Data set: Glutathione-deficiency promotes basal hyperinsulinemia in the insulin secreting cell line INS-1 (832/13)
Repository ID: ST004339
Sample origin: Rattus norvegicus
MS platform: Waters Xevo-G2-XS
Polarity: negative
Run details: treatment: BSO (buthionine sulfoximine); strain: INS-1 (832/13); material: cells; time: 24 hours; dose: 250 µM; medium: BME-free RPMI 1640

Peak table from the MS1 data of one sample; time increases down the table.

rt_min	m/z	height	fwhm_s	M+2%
7.03	726.024	4.1e4	3	-
7.03	283.029	9.9e3	3	-
7.04	727.989	8.4e3	3	-
7.04	563.067	7.6e4	3	3
7.04	303.033	4.9e4	3	-
7.04	806.998	3.9e4	3	6
7.04	494.044	3.7e4	3	-
7.04	1010.081	1.8e4	3	10
7.04	482.956	1.8e4	4	7
7.04	485.106	1.6e4	2	9
7.04	748.004	7.7e3	3	-
7.04	405.153	5.3e3	3	-
7.04	111.018	5.3e3	3	-
7.05	384.985	6.3e4	4	-
7.05	617.056	6.9e3	3	-
7.05	405.149	5.8e3	2	-
7.05	272.958	5.1e3	4	-
7.05	403.198	4.4e4	2	-
7.05	202.071	1.9e4	4	-
7.05	403.362	1.1e4	2	-
7.05	666.039	7.4e3	5	10
7.05	704.041	5.9e3	3	-
7.06	606.761	4.6e4	3	-
7.06	809.154	4.6e4	2	7
7.06	607.957	4.3e4	3	-
7.06	607.337	3.8e4	4	-
7.06	610.869	2.2e4	4	-
7.06	611.035	1.5e4	3	-
7.06	300.354	1.1e4	2	-
7.06	609.190	6.9e3	2	-
7.06	684.319	5.9e3	3	-
7.06	609.326	5.8e3	2	-
7.06	644.031	5.1e3	4	-
7.06	362.001	6.6e3	3	-
7.06	762.027	6.5e3	4	-
7.07	333.058	3.4e4	4	-
7.07	710.049	1.8e4	3	7
7.07	837.399	9.5e3	3	-
7.07	441.971	1.4e4	2	-
7.07	464.952	1.3e4	2	-
7.07	954.058	1.2e4	2	16
7.07	642.893	8.2e3	2	-
7.09	239.173	3.6e4	2	-
7.09	260.872	2.5e4	3	-
7.09	158.924	2.4e4	2	-
7.09	240.895	1.8e4	2	-
7.09	298.856	1.1e4	2	-
7.09	316.867	8.1e3	2	-
7.09	584.907	7.8e3	2	-
7.09	220.879	7.2e3	3	-
7.09	480.963	6.6e4	3	-
7.09	421.201	4.6e4	2	-
7.09	707.030	2.7e4	3	-
7.09	323.355	2.4e4	3	-
7.09	421.369	1.3e4	2	-
7.09	345.008	7.2e3	4	-
7.10	382.995	7.4e4	3	-
7.10	671.010	2.9e4	3	8
7.10	689.020	2.3e4	2	-
7.10	389.049	1.4e4	2	-
7.10	522.980	1.2e4	3	-
7.10	306.048	8.4e3	3	-
7.11	535.036	4.9e4	2	-
7.11	129.018	2.8e4	2	-
7.11	173.008	2.4e4	2	-
7.11	526.106	1.2e4	5	-
7.11	267.016	1.1e4	4	-
7.11	647.323	1.0e4	2	-
7.11	463.014	1.0e4	2	-
7.11	615.120	9.0e3	2	-
7.11	111.008	8.2e3	3	-
7.11	211.001	6.1e3	3	-
7.11	504.972	6.0e3	3	-
7.11	401.005	8.1e4	3	-
7.11	365.120	1.7e4	4	-
7.11	478.983	1.0e4	2	-
7.11	248.970	9.4e3	10	-
7.11	409.143	5.9e3	2	-
7.11	85.028	5.8e3	3	-
7.12	294.082	6.4e4	1	-
7.12	424.047	5.4e4	1	7
7.12	1169.545	5.1e4	2	17
7.12	308.097	2.7e4	2	-
7.12	584.267	1.5e4	3	-
7.12	133.013	1.3e4	2	-
7.12	538.154	1.3e4	2	-
7.12	237.090	9.4e3	2	-
7.12	833.749	7.7e3	2	-
7.12	395.131	7.2e3	2	-
7.12	115.002	4.9e3	2	-
7.12	292.083	2.5e4	2	-
7.12	325.183	1.9e4	5	5
7.12	300.048	1.8e4	6	-
7.12	136.963	1.0e4	4	-
7.12	191.019	9.4e3	3	-
7.12	132.029	9.3e3	2	-
7.12	311.167	6.8e3	5	-
7.12	569.103	5.0e3	2	-
7.13	604.059	4.8e4	3	-
7.13	389.050	2.2e4	1	-
7.13	480.972	1.7e4	1	-
7.13	487.099	1.6e4	2	-
7.13	619.069	1.4e4	1	-
7.13	622.069	7.0e3	3	-
7.13	416.023	6.5e3	2	-
7.13	234.914	1.5e4	2	-
7.13	374.845	7.8e3	1	-
7.13	79.956	6.2e3	2	-
7.14	240.895	4.2e4	7	-
7.14	154.027	1.8e4	3	-
7.14	239.898	1.7e4	2	-
7.14	98.955	1.0e4	2	-
7.14	220.879	1.3e4	3	-
7.14	297.868	5.2e3	9	-
7.14	252.003	5.1e3	3	-
7.15	174.946	7.5e4	16	-
7.15	239.173	5.2e4	9	-
7.15	394.846	1.5e4	7	-
7.15	338.916	9.7e3	9	-
7.15	403.995	6.1e3	3	-
7.15	336.873	3.3e4	4	-
7.15	471.902	1.7e4	2	-
7.15	314.901	1.5e4	2	-
7.15	386.833	9.8e3	3	-
7.15	542.927	9.7e3	3	-
7.15	691.805	7.2e3	2	-
7.15	427.317	6.6e3	3	-
7.15	360.813	5.9e3	2	-
7.15	572.787	5.8e3	3	-
7.15	356.861	5.1e3	8	-
7.15	407.812	5.1e3	3	-
7.16	554.780	6.9e4	3	11
7.16	418.880	5.8e4	3	9
7.16	652.757	5.6e4	2	9
7.16	474.813	5.3e4	3	8
7.16	415.217	4.8e4	3	-
7.16	436.824	4.6e4	2	-
7.16	376.836	4.5e4	3	-
7.16	426.817	4.3e4	3	-
7.16	216.928	3.1e4	6	-
7.16	358.825	1.9e4	3	-
7.16	317.868	1.6e4	3	-
7.16	237.901	1.6e4	5	-
7.16	456.801	1.3e4	3	26
7.16	335.878	1.2e4	4	-
7.16	496.786	1.1e4	3	-
7.16	320.906	1.0e4	3	-
7.16	447.795	9.6e3	3	-
7.16	267.880	9.6e3	3	-
7.16	516.857	9.3e3	2	-
7.16	656.728	8.3e3	2	-
7.16	377.831	7.2e3	3	-
7.16	281.845	6.8e3	3	-
7.16	400.871	6.4e3	3	-
7.16	576.760	5.5e3	3	-
7.16	378.831	5.1e3	2	-
7.16	415.844	7.2e4	3	-
7.16	198.917	3.8e4	7	-
7.16	438.791	2.0e4	3	-
7.16	444.952	1.7e4	3	-
7.16	299.858	1.2e4	3	-
7.16	300.858	1.1e4	3	-
7.16	536.769	9.3e3	3	-
7.16	498.847	8.8e3	3	-
7.16	600.559	5.4e3	2	-
7.17	218.890	1.9e4	5	-
7.17	279.950	1.2e4	5	-
7.17	232.925	6.5e3	3	-
7.17	80.962	5.8e3	6	-
7.17	282.846	5.8e3	3	-
7.17	180.972	5.2e3	5	-
7.17	177.176	5.5e4	4	-
7.17	178.939	1.9e4	5	-
7.17	156.935	1.1e4	7	-
7.17	259.020	1.0e4	3	-
7.17	1046.208	6.6e3	3	21
7.17	698.288	6.5e3	3	-
7.18	527.904	6.6e4	3	6
7.18	318.864	2.8e4	3	-
7.18	649.827	1.3e4	3	13
7.18	505.988	7.6e3	6	-
7.18	551.849	5.1e3	3	19
7.19	388.064	7.3e4	3	-
7.19	290.085	5.8e4	3	-
7.19	509.987	4.2e4	3	7
7.19	331.950	2.0e4	2	5
7.19	613.392	1.5e4	2	-
7.19	429.927	1.3e4	3	12
7.19	491.975	1.2e4	2	-
7.19	569.861	1.1e4	3	-
7.19	482.959	1.1e4	3	-
7.19	349.962	8.0e3	3	-
7.19	313.939	7.3e3	3	-
7.19	421.060	7.1e3	2	-
7.19	396.839	6.9e3	3	-
7.19	640.961	5.9e3	2	-
7.19	480.984	5.7e3	1	-
7.19	426.939	5.3e3	2	-
7.19	528.902	5.2e3	2	-
7.19	411.915	5.0e3	3	-
7.19	290.089	5.0e4	3	-
7.19	210.027	4.4e4	3	-
7.19	370.051	1.6e4	2	-
7.19	112.050	1.6e4	2	-
7.19	192.017	1.6e4	3	-
7.19	329.986	1.4e4	3	-
7.19	367.971	1.3e4	3	-
7.19	271.984	1.2e4	1	-
7.19	447.938	1.0e4	3	-
7.19	340.906	7.3e3	2	-
7.19	273.073	5.4e3	3	-
7.20	220.879	7.9e3	6	-
7.21	347.032	4.5e4	4	6
7.22	445.053	3.2e4	3	-
7.22	540.053	1.5e4	3	-
7.23	308.097	2.7e4	3	-
7.23	188.055	9.1e3	3	-
7.23	497.166	5.8e3	9	15
7.23	215.114	5.5e3	4	-
7.23	298.069	5.5e3	3	-
7.23	335.157	1.3e4	3	-
7.23	433.132	6.7e3	3	-
7.24	603.070	6.3e3	4	-
7.24	317.056	2.5e4	2	-
7.24	621.084	7.0e3	3	-
7.24	603.076	6.2e3	3	-
7.24	225.006	6.1e3	3	-
7.24	380.015	5.8e3	5	-
7.24	98.954	5.3e3	14	-
7.25	541.039	8.0e3	2	-
7.25	365.118	1.1e4	2	-
7.25	282.027	7.2e3	4	-
7.26	403.198	4.5e4	3	-
7.26	403.362	9.8e3	3	-
7.26	331.897	7.3e3	4	-
7.26	268.900	5.9e4	3	-
7.26	384.983	1.7e4	5	-
7.26	587.032	1.6e4	3	-
7.26	241.013	6.9e3	5	-
7.26	685.011	5.0e3	3	-
7.27	268.903	5.9e4	2	-
7.27	325.035	2.7e4	3	6
7.27	248.973	8.0e3	2	-
7.29	1194.591	3.4e4	3	-
7.29	360.103	7.9e3	2	-
7.29	796.057	7.4e3	3	-
7.29	401.065	2.7e4	2	-
7.29	237.987	1.9e4	3	-
7.29	293.135	7.0e3	7	-
7.29	452.034	5.9e3	4	-
7.30	219.979	1.2e4	3	-
7.30	548.110	7.4e3	3	16
7.30	1159.074	5.4e3	3	-
7.30	297.954	5.0e3	3	-
7.30	259.970	9.0e3	4	-
7.30	217.988	7.8e3	4	-
7.30	514.037	7.2e3	3	-
7.30	375.012	6.5e3	4	-
7.31	565.484	2.6e4	5	-
7.31	565.596	1.5e4	2	-
7.31	285.071	9.3e3	3	-
7.31	281.031	5.5e3	2	-
7.31	427.146	5.1e3	2	-
7.32	457.156	9.8e3	3	-
7.33	619.069	1.4e4	2	-
7.33	778.153	8.7e3	2	-
7.33	422.140	7.6e3	3	-
7.33	388.571	7.2e3	2	-
7.33	563.029	4.9e3	9	-
7.33	248.970	8.9e3	9	-
7.33	196.893	6.8e3	12	-
7.33	959.462	5.0e3	3	-
7.34	274.055	8.7e3	3	-
7.34	333.092	2.0e4	3	-
7.34	381.113	1.8e4	3	-
7.34	315.082	1.2e4	3	-
7.35	325.183	4.4e4	10	5
7.35	346.088	1.1e4	2	-
7.35	297.151	5.1e3	11	-
7.36	296.869	4.5e4	17	-
7.36	388.059	9.6e3	4	-
7.36	241.013	7.2e3	3	-
7.37	271.057	5.0e4	2	-
7.37	314.880	2.6e4	13	-
7.37	387.045	2.6e4	10	-
7.37	289.068	2.1e4	2	-
7.37	374.845	1.6e4	6	-
7.37	311.168	1.4e4	11	-
7.37	339.199	6.7e3	11	14
7.37	502.098	5.1e3	2	-
7.38	228.051	2.8e4	2	-
7.38	246.061	1.9e4	2	-
7.38	404.127	1.2e4	2	-
7.38	294.883	5.4e3	2	-
7.38	583.211	5.1e3	3	-
7.38	234.914	2.9e4	8	-
7.38	877.324	1.9e4	2	12
7.38	356.989	1.5e4	3	7
7.38	536.070	1.3e4	3	-
7.38	404.132	1.2e4	3	-
7.38	383.074	8.6e3	3	-
7.38	518.980	6.3e3	3	-
7.39	322.045	7.3e4	2	-
7.39	188.055	9.6e3	2	-
7.39	157.012	7.3e3	2	-
7.39	294.879	6.3e3	3	-
7.39	518.985	6.0e3	3	-
7.39	380.944	5.1e3	3	-
7.39	319.957	5.0e3	3	-
7.39	608.078	4.9e3	9	-
7.40	712.762	9.9e3	2	-
7.41	243.019	3.6e4	3	-
7.41	545.979	1.9e4	2	-
7.41	853.052	1.8e4	2	6
7.41	442.016	8.5e3	2	-
7.41	405.077	6.7e3	3	-
7.41	448.004	3.6e4	3	4
7.41	467.977	1.6e4	3	-
7.41	134.046	1.3e4	3	-
7.41	409.012	1.2e4	3	12
7.41	875.029	6.2e3	2	-
7.41	272.954	5.8e3	2	-
7.42	354.062	3.8e4	2	7
7.42	390.116	3.3e4	3	4
7.42	372.104	1.5e4	3	7
7.42	1023.495	5.1e3	3	-
7.42	427.401	4.6e4	3	-
7.42	503.998	3.5e4	3	-
7.42	427.613	1.2e4	2	-
7.42	485.987	1.0e4	3	-
7.42	404.055	7.5e3	2	-
7.42	386.051	5.3e3	1	-
7.42	187.108	5.0e3	5	-
7.43	244.045	1.5e4	3	-
7.43	328.043	8.8e3	3	-
7.43	631.068	7.0e3	3	-
7.44	262.054	1.6e4	3	-
7.44	629.137	1.4e4	2	-
7.44	467.090	1.1e4	3	13
7.44	128.034	8.5e3	7	-
7.44	537.182	1.4e4	3	8
7.44	146.045	1.3e4	5	-
7.44	440.138	7.9e3	3	-
7.44	975.222	6.0e3	3	-
7.44	543.205	5.5e3	3	-
7.45	408.122	4.6e4	5	4
7.45	346.055	2.2e4	3	-
7.45	396.055	1.9e4	3	-
7.45	276.072	1.4e4	2	-
7.45	376.100	7.2e3	3	21
7.45	280.036	7.0e4	5	-
7.45	401.071	2.1e4	4	12
7.45	122.983	1.8e4	5	-
7.45	463.169	1.2e4	2	-
7.45	307.150	9.8e3	4	-
7.46	308.098	5.5e4	4	4
7.46	96.968	4.3e4	7	-
7.46	401.067	2.1e4	3	12
7.46	628.155	1.8e4	3	-
7.46	174.040	1.2e4	3	-
7.46	290.088	1.2e4	3	-
7.46	288.087	1.2e4	5	-
7.46	1012.300	1.1e4	3	-
7.46	1195.368	8.4e3	3	-
7.46	204.050	7.3e3	7	-
7.46	646.166	6.5e3	4	-
7.46	168.278	5.8e3	2	-
7.46	811.222	5.5e3	3	-
7.46	182.058	3.8e4	5	-
7.46	315.098	3.3e4	5	-
7.46	228.063	3.3e4	4	-
7.46	237.090	1.9e4	7	-
7.46	829.235	1.2e4	3	8
7.46	186.040	8.4e3	7	-
7.46	133.013	7.3e3	8	-
7.46	477.189	7.3e3	7	-
7.46	314.103	6.7e3	5	-
7.46	190.037	5.0e3	3	-
7.47	316.084	4.3e4	6	6
7.47	867.885	5.8e3	3	-
7.47	449.150	7.7e4	2	4
7.47	274.072	6.2e3	4	-
7.48	438.137	6.9e3	3	-
7.49	184.985	3.6e4	3	-
7.49	275.086	4.8e4	3	-
7.49	148.964	3.0e4	3	-
7.49	1005.167	1.2e4	3	-
7.49	301.073	6.5e3	7	-
7.50	166.974	3.1e4	3	-
7.50	244.951	1.2e4	3	-
7.50	226.942	1.8e4	3	7
7.50	156.935	8.9e3	4	-
7.50	205.035	8.8e3	4	-
7.51	248.970	9.0e3	5	-
7.51	210.992	7.7e3	2	-
7.51	809.725	5.5e3	3	-
7.52	154.974	3.5e4	3	-
7.52	214.940	1.1e4	3	-
7.52	786.051	1.0e4	3	-
7.52	338.136	6.3e3	3	-
